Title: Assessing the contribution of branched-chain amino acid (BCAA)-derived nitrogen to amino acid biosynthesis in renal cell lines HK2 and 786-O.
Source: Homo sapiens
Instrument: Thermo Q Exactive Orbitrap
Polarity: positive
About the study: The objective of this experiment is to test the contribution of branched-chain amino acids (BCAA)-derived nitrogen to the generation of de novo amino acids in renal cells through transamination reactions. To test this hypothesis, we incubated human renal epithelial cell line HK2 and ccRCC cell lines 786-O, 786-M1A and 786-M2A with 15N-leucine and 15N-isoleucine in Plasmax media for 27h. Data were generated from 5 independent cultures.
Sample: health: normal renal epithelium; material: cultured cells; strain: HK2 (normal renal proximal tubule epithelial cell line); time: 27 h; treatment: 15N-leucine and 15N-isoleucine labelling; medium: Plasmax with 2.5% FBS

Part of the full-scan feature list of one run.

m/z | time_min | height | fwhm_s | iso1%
252.996 | 8.45 | 5.9e5 | 124 | -
259.091 | 8.45 | 1.0e5 | 13 | -
263.073 | 8.47 | 4.8e5 | 40 | -
168.945 | 8.47 | 1.4e5 | 31 | -
129.077 | 8.47 | 1.1e5 | 79 | -
240.107 | 8.49 | 1.3e5 | 18 | -
128.953 | 8.51 | 1.1e6 | 20 | -
115.094 | 8.51 | 1.8e5 | 110 | -
323.159 | 8.51 | 9.1e4 | 37 | -
143.106 | 8.51 | 9.1e4 | 25 | -
204.122 | 8.53 | 1.5e5 | 11 | -
234.917 | 8.55 | 2.8e5 | 37 | -
136.112 | 8.55 | 2.7e5 | 117 | -
274.909 | 8.55 | 1.3e5 | 31 | -
170.096 | 8.55 | 1.1e5 | 86 | -
120.065 | 8.58 | 6.2e5 | 4 | -
413.264 | 8.60 | 1.1e5 | 61 | -
141.138 | 8.62 | 2.6e5 | 42 | -
180.044 | 8.70 | 2.2e5 | 77 | -
269.993 | 8.70 | 1.2e5 | 11 | -
103.086 | 8.70 | 9.7e4 | 86 | -
174.991 | 8.72 | 2.1e5 | 120 | -
257.148 | 8.72 | 1.8e5 | 113 | -
120.078 | 8.72 | 1.6e5 | 9 | -
101.059 | 8.72 | 1.5e5 | 104 | -
236.112 | 8.72 | 1.5e5 | 103 | -
102.074 | 8.72 | 1.1e5 | 6 | -
97.039 | 8.72 | 1.1e5 | 52 | -
225.122 | 8.72 | 1.0e5 | 59 | -
139.086 | 8.72 | 9.6e4 | 10 | -
199.179 | 8.72 | 9.6e4 | 78 | -
146.081 | 8.74 | 1.6e5 | 16 | -
204.086 | 8.74 | 9.4e4 | 18 | -
84.044 | 8.76 | 1.1e6 | 10 | -
239.148 | 8.76 | 1.8e5 | 99 | -
142.086 | 8.76 | 1.3e5 | 80 | -
327.050 | 8.76 | 1.2e5 | 8 | -
150.037 | 8.76 | 9.9e4 | 15 | -
297.147 | 8.76 | 9.3e4 | 10 | -
288.252 | 8.79 | 8.9e5 | 127 | -
